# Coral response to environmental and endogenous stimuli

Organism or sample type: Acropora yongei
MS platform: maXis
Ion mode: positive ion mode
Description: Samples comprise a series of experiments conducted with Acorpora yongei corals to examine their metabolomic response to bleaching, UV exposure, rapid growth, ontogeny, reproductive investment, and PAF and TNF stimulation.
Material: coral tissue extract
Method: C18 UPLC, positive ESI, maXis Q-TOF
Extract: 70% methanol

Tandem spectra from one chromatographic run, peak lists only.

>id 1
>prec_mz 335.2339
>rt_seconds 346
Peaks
105.068 43
107.048 28
111.078 34
117.068 100
125.060 77
129.070 43
141.069 29
143.085 38
157.106 38
201.127 35

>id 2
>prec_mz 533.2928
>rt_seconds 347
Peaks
131.089 31
143.075 32
156.039 31
209.089 36
213.164 41
255.097 31
275.121 100
276.131 41
346.167 64
371.212 39

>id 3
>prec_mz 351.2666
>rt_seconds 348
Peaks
105.069 100
119.086 88
131.084 63
133.101 60
135.116 66
145.102 98
147.117 74
159.117 61
161.131 61
241.195 65

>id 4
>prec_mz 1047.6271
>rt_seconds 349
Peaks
365.146 9
479.212 9
531.224 7
533.276 17
533.324 8
535.222 11
535.287 100
536.292 32
625.369 7
757.353 7

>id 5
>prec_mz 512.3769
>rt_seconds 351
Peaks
104.106 100
119.081 25
132.101 50
133.104 18
163.115 16
171.124 20
178.105 18
179.113 19
185.127 19
239.066 18

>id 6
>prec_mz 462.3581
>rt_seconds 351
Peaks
104.049 22
104.106 100
119.090 18
132.101 47
170.999 19
177.011 18
178.085 18
195.123 19
209.184 22
394.217 19

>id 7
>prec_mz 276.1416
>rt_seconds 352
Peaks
99.983 20
105.070 30
112.990 23
131.001 100
147.031 20
149.012 46
156.035 66
158.996 26
167.022 30
227.023 19

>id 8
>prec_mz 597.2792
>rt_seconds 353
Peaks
128.951 24
199.022 29
219.018 32
275.047 38
293.052 85
304.104 24
311.063 52
315.161 100
461.017 25
551.255 52

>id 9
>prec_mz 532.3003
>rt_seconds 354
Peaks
181.085 52
187.142 49
259.200 75
276.129 100
286.254 56
303.120 47
351.244 69
357.147 50
383.169 50
497.166 49

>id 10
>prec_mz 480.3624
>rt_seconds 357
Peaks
104.105 100
125.000 18
126.022 13
156.036 18
166.061 12
184.073 38
185.078 26
250.148 11
282.100 10
345.119 10

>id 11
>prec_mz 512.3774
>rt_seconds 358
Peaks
104.106 100
132.101 57
175.120 61
175.143 37
235.033 37
241.194 39
259.091 36
312.011 36
396.163 40
510.337 48

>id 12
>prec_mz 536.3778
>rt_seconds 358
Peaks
104.106 100
105.108 22
132.059 12
132.102 26
247.039 11
335.137 12
344.666 11
373.010 12
475.264 12
534.273 13

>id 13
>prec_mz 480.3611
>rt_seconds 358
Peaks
95.081 25
104.106 100
105.112 45
125.060 27
126.023 23
136.043 21
184.074 29
228.143 23
394.216 22
413.873 24

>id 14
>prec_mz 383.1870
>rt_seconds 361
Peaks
123.078 74
131.000 95
203.022 53
219.059 45
221.119 75
228.055 75
293.052 100
302.143 83
381.180 71
381.207 63

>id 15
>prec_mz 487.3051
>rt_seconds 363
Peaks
132.105 58
158.119 66
184.073 62
261.107 66
317.162 69
387.842 62
390.185 61
419.288 62
423.885 61
431.250 100

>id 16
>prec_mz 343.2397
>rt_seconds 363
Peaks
129.070 84
131.085 100
133.101 46
141.070 41
143.085 50
145.103 44
147.080 79
147.118 50
155.085 39
189.128 78

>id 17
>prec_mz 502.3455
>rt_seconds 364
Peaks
104.107 33
105.113 9
135.109 9
164.987 10
173.056 10
194.104 10
293.140 9
399.233 9
443.251 100
444.259 35

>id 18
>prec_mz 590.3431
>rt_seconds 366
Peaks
86.098 10
104.106 33
146.984 15
219.115 11
270.143 10
385.290 14
407.248 13
407.281 11
531.247 100
532.252 28

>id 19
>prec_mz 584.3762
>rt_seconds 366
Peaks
104.106 17
211.126 18
235.146 17
276.132 19
283.054 17
359.139 19
369.203 17
481.250 22
525.281 100
526.278 46

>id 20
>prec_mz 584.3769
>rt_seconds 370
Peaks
104.107 5
367.194 5
425.269 4
481.256 12
482.249 5
525.281 100
526.287 30
527.288 8
544.357 6

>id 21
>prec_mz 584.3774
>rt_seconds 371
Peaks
223.068 6
264.149 7
345.036 6
372.711 7
425.263 6
481.249 17
482.262 11
525.282 100
526.288 46
527.290 8

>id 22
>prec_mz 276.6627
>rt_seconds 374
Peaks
109.103 50
130.072 47
144.074 53
152.948 54
155.917 53
167.043 71
169.097 55
198.934 50
214.092 54
215.144 100

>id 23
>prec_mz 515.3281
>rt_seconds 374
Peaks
104.106 75
209.193 7
437.323 7
457.213 8
459.247 100
460.261 13
478.330 10
485.774 12
496.336 11
513.303 10

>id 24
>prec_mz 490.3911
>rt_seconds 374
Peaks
104.107 100
132.100 22
135.114 17
150.139 15
179.118 16
184.074 22
294.068 16
308.881 17
342.118 16
356.922 15

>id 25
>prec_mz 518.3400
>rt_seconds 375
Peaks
104.106 54
105.112 13
146.982 11
313.272 26
359.932 10
385.842 10
415.220 10
459.248 100
460.257 29
461.258 13

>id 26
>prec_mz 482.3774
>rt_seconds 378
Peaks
104.105 100
105.105 16
125.001 26
168.080 16
184.073 82
268.122 16
289.131 16
351.226 17
364.188 17
395.162 17

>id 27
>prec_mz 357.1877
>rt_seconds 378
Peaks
105.065 28
110.971 35
111.983 28
131.015 28
167.035 30
232.073 45
243.069 26
249.083 42
261.081 28
339.163 100

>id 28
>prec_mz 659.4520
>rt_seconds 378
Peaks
323.195 12
324.193 4
341.207 100
342.211 20
343.215 7

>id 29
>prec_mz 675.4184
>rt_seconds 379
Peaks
306.182 14
339.043 15
339.164 53
341.213 14
357.171 100
358.176 28
359.219 98
375.183 15
377.204 13
438.742 11

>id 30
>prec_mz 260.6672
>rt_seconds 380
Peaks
104.105 100
112.990 88
136.927 35
162.943 47
180.958 36
184.071 71
192.958 56
210.967 38
222.023 30
228.980 31

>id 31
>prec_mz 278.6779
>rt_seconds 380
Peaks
104.105 59
112.990 48
118.921 44
162.948 57
184.072 100
192.958 37
210.964 26
222.017 28
236.980 22
240.027 30

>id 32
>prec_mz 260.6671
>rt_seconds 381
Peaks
104.106 100
112.989 98
118.920 47
123.079 41
136.930 42
154.942 37
162.943 67
184.074 77
198.966 42
210.968 71

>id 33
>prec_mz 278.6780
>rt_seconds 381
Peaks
104.106 80
112.992 53
118.921 29
162.944 66
184.073 100
192.956 56
226.012 34
236.979 32
258.044 28
261.166 32

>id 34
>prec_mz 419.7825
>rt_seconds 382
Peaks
104.105 100
119.085 49
177.125 47
261.156 78
279.157 48
295.150 51
307.220 44
339.166 83
347.250 53
417.275 36

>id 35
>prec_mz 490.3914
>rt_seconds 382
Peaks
104.072 6
104.106 100
105.106 6
132.102 37
133.102 8
252.149 8
305.181 6
323.667 6
373.165 6
445.254 7

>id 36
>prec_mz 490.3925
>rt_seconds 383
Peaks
104.106 100
105.071 6
105.108 7
111.112 5
132.102 20
213.949 6
239.233 8
243.077 6
429.336 6
431.282 6

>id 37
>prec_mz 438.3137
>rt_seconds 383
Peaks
239.168 8
250.161 8
261.159 9
264.142 8
266.283 100
267.289 34
279.909 8
284.294 63
285.298 11
364.258 11

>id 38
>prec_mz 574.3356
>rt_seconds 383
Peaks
98.981 12
119.084 15
163.144 14
173.021 10
184.073 19
260.054 10
315.267 9
389.304 100
390.307 38
402.295 9

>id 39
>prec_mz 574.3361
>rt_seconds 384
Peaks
104.112 11
123.080 16
137.092 17
168.975 11
184.073 64
215.766 11
352.185 11
389.305 100
390.305 48
445.264 18

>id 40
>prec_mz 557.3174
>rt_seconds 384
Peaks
111.116 12
123.116 12
125.129 11
141.160 14
168.078 11
221.227 13
239.235 65
257.246 14
313.274 100
314.273 15

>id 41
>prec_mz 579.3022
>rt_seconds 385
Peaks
190.138 7
230.997 10
249.007 9
341.052 19
353.265 100
354.268 19
355.273 10
395.271 8
403.288 7
449.291 8

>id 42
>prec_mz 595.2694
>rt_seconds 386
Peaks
147.114 32
184.077 100
246.962 43
282.976 41
347.221 30
357.019 34
357.174 29
487.320 28
537.236 34
578.233 30

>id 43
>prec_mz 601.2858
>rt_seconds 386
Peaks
258.151 72
259.970 71
313.054 82
325.008 81
363.254 100
385.272 79
434.776 79
442.403 72
476.125 97
599.417 74

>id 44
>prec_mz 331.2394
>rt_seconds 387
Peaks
105.069 57
109.065 36
119.086 43
129.071 100
147.118 65
169.097 52
183.114 45
189.127 47
199.148 62
211.114 60

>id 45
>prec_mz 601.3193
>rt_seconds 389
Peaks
190.176 24
199.020 23
314.237 26
372.235 30
391.420 23
425.263 100
426.270 45
441.950 25
471.057 31
556.300 26

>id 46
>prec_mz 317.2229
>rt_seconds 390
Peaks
105.069 69
107.048 32
109.064 69
117.069 46
119.084 100
131.084 40
133.064 48
143.085 48
145.098 33
163.114 33

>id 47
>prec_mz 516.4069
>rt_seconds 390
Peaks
104.106 100
132.102 38
259.095 14
304.086 16
309.136 15
327.124 14
360.223 16
513.273 16
514.328 14
514.360 16

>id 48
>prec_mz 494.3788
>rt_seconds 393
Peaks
104.106 100
124.999 40
166.059 17
184.074 58
227.060 11
240.098 39
255.054 16
313.149 11
313.269 23
421.222 12

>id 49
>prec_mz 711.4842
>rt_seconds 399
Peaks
349.210 4
365.209 6
366.208 5
367.223 100
368.226 30
371.214 10
389.205 11
390.206 6

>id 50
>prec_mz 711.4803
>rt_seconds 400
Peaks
157.102 18
327.195 17
331.152 24
349.215 34
365.123 17
366.174 18
367.221 100
368.226 83
369.221 22
389.205 25

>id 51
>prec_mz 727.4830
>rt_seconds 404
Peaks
199.068 71
275.204 85
357.918 76
369.237 100
381.168 76
383.325 68
385.177 68
396.218 69
399.177 76
421.291 73

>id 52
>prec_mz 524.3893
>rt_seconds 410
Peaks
104.108 19
155.011 11
173.022 9
184.074 100
185.076 7
186.074 7
218.947 6
223.089 7
341.305 24
506.367 8

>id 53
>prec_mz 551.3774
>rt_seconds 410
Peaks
137.057 45
184.076 100
184.105 43
194.055 41
207.992 39
336.130 42
436.321 44
443.253 40
445.792 43
489.272 58

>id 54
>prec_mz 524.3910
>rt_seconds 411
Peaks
184.074 100
191.174 14
255.128 12
267.272 11
281.139 12
301.137 12
305.250 11
319.182 17
341.307 32
432.032 15

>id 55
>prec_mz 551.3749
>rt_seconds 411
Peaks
97.063 34
133.104 29
184.077 100
249.046 28
271.342 28
347.276 30
395.225 29
520.376 30
525.236 34
549.440 29

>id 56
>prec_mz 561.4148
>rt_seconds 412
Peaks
104.102 81
144.093 79
254.106 78
283.218 85
305.215 100
335.134 78
360.888 81
462.813 93
477.771 87
516.221 85

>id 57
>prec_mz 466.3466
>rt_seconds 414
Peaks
294.315 100
295.317 26
296.321 12
312.324 27
313.324 11
371.924 8
392.287 20
448.318 8
463.300 14
464.311 10

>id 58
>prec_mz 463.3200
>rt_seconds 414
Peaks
155.006 7
163.166 5
237.104 4
283.688 4
294.315 100
295.321 7
311.172 4
312.328 32
392.290 17
448.337 6

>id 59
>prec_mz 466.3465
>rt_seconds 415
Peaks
155.010 7
294.316 100
295.318 27
296.321 4
312.325 20
313.332 6
392.293 8
393.297 4

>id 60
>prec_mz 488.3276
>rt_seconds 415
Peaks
176.993 84
195.002 23
292.926 11
365.310 18
423.816 10
427.255 15
445.269 100
446.269 29
457.737 12
488.328 17

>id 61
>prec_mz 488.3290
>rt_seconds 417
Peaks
133.980 8
140.065 6
145.998 6
176.992 43
184.073 6
195.002 16
365.304 9
427.256 9
445.268 100
446.271 21

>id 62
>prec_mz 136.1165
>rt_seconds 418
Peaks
106.061 18
108.081 17
115.050 14
117.051 14
118.058 13
120.080 24
121.086 100
122.092 18
134.096 19

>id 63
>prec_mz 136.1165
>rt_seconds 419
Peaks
93.891 10
94.067 13
106.063 17
107.069 20
118.060 9
120.078 45
121.086 100
122.079 17
132.083 12
134.097 18

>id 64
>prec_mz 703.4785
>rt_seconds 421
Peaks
237.143 12
250.133 11
327.193 100
328.196 22
349.166 11
399.246 72
400.243 20
401.258 20
435.189 12
476.119 12

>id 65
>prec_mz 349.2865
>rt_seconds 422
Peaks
123.080 19
124.079 6
155.103 5
177.164 6
179.142 100
181.154 6
193.160 13
194.918 6
258.141 7
331.264 6

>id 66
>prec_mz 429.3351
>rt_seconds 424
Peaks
135.077 73
135.118 74
137.138 77
154.979 78
186.973 76
231.069 90
261.107 78
303.233 72
319.114 77
345.243 100

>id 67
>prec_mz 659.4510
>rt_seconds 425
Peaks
292.003 13
325.174 12
327.190 100
328.198 29
351.211 11
353.179 12
355.223 61
356.222 27
391.200 11
415.251 11

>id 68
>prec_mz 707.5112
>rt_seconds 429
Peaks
221.134 15
225.070 14
241.179 14
279.179 16
359.860 17
371.202 14
372.233 16
373.235 100
374.236 38
375.246 23

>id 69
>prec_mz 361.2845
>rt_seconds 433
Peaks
97.971 30
149.027 19
179.074 21
187.074 20
219.073 19
257.192 20
304.899 22
315.161 100
316.165 24
333.174 29

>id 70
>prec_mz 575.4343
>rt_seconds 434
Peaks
108.087 82
209.080 100
255.156 77
261.145 74
321.240 92
359.660 85
385.177 97
425.262 91
427.206 82
476.771 86

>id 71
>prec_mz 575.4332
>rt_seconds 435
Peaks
107.965 100
226.092 79
255.115 90
255.169 73
273.157 99
288.933 87
305.917 86
394.884 76
459.282 77
470.175 77

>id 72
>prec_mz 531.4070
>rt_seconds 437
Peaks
139.860 70
161.027 82
174.128 77
241.107 77
317.845 83
335.112 100
419.234 89
439.827 71
465.801 70
473.278 77

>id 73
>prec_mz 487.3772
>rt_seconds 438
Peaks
98.974 33
181.165 31
205.125 37
210.095 32
302.256 32
353.212 39
367.198 100
429.100 34
467.258 31
485.146 44

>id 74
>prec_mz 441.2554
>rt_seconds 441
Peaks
159.121 97
183.115 98
203.009 76
244.001 79
262.916 100
263.882 78
269.139 81
304.207 79
331.108 90
363.280 91

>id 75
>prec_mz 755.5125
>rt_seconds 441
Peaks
88.991 15
158.962 11
353.207 100
354.208 41
355.234 12
403.284 11
421.289 18
425.257 24
426.272 18
722.521 12

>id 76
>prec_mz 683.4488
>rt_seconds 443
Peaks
191.102 16
262.920 17
329.218 16
353.204 100
354.212 18
385.231 24
397.233 22
429.875 16
436.149 15
477.279 15

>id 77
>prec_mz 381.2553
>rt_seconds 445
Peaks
113.050 87
133.099 87
149.024 86
158.964 92
165.093 86
175.120 100
182.122 87
187.182 83
203.171 87
298.177 83

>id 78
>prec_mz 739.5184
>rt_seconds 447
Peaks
381.238 100
382.243 34
382.408 9
385.230 24
386.242 9
400.910 8
402.240 8
407.135 8
467.275 10
616.733 9

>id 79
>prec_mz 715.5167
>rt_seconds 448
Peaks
204.057 6
307.165 7
357.239 16
358.244 9
379.219 7
379.226 7
380.224 12
381.239 100
382.244 16
385.241 7

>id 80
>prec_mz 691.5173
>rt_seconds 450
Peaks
183.067 18
229.119 13
314.340 13
325.213 16
346.323 13
351.013 13
357.238 100
358.248 37
379.218 22
383.246 14

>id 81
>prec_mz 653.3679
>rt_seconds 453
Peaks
191.148 37
420.208 38
561.290 53
562.275 39
575.309 100
576.319 76
577.341 38
635.330 72
636.318 37
636.345 43

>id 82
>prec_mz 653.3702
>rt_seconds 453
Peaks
531.326 27
554.344 26
557.298 43
561.279 28
575.311 100
576.324 47
593.329 33
594.323 29
635.339 53
636.332 42

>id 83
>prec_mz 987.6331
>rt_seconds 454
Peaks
139.058 7
355.156 7
355.223 85
356.226 45
357.241 100
358.241 38
359.257 12
360.253 6
653.341 10
654.356 10

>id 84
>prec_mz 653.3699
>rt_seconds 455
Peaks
166.090 39
235.101 41
531.324 63
562.270 47
575.311 100
576.319 52
593.327 72
594.325 73
635.329 78
636.338 44

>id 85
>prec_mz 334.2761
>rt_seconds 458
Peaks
123.040 20
131.003 23
155.160 20
158.114 25
177.123 42
186.126 100
195.132 54
237.116 41
246.161 20
297.208 34

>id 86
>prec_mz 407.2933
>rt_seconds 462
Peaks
138.098 46
240.067 60
250.905 47
281.173 72
283.214 43
295.154 100
308.121 59
321.207 46
375.177 45
405.169 51

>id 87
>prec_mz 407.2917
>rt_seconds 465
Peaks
107.967 47
149.021 78
149.134 46
203.941 50
211.094 49
238.024 49
281.169 74
291.218 49
295.151 100
299.195 57

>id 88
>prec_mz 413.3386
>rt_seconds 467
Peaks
119.086 34
161.126 32
178.029 35
179.103 36
205.125 36
209.009 40
237.171 32
286.695 34
367.194 100
385.199 35

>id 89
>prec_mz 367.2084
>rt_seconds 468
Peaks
105.072 44
119.088 86
121.099 69
145.101 83
209.053 100
223.143 60
231.068 44
237.085 60
262.084 53
263.092 46

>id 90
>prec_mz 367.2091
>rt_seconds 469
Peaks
107.016 35
145.100 47
151.043 47
173.035 32
181.050 40
191.036 32
193.044 32
209.050 100
227.057 48
277.111 36

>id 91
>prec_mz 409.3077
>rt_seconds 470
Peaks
95.084 21
117.073 19
118.076 20
119.086 23
135.081 18
137.101 23
173.133 19
221.113 20
297.174 19
367.197 100

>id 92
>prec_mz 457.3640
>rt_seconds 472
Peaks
162.971 83
164.147 83
173.977 84
219.039 83
227.123 77
274.146 76
341.177 76
343.200 100
367.188 100
403.311 81

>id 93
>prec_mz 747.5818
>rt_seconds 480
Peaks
221.188 25
381.005 20
383.258 23
385.272 100
386.275 46
386.369 20
387.282 18
404.358 21
514.207 20
744.542 22

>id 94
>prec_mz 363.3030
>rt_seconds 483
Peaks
109.064 8
109.100 6
123.080 33
124.083 5
145.100 5
147.114 8
179.143 100
180.148 9
193.158 6
331.258 7

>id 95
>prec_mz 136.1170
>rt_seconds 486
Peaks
92.046 13
95.068 18
106.062 57
107.075 14
119.073 14
120.081 97
121.087 100
122.092 14
134.098 52
136.113 38

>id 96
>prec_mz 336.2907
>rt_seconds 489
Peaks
125.113 37
178.124 59
180.227 60
181.088 39
187.135 100
196.134 78
200.963 46
278.137 38
279.191 38
280.152 41

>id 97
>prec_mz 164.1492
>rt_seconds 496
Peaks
106.065 14
116.069 15
120.079 14
121.086 17
122.022 17
134.096 48
135.104 100
148.113 35
149.118 24
150.124 16

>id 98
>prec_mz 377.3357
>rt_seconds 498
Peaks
109.102 28
134.107 18
149.010 15
157.099 100
158.104 16
159.117 25
179.142 34
183.118 22
189.088 20
250.184 15

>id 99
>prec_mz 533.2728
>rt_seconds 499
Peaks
158.966 13
262.924 15
313.207 15
375.239 14
459.253 15
506.268 19
515.241 100
516.245 28
517.242 17
531.448 14

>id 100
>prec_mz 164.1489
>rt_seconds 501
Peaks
91.059 23
107.069 16
118.072 19
120.080 16
121.084 19
131.068 23
134.094 89
135.103 100
148.110 29
164.150 18
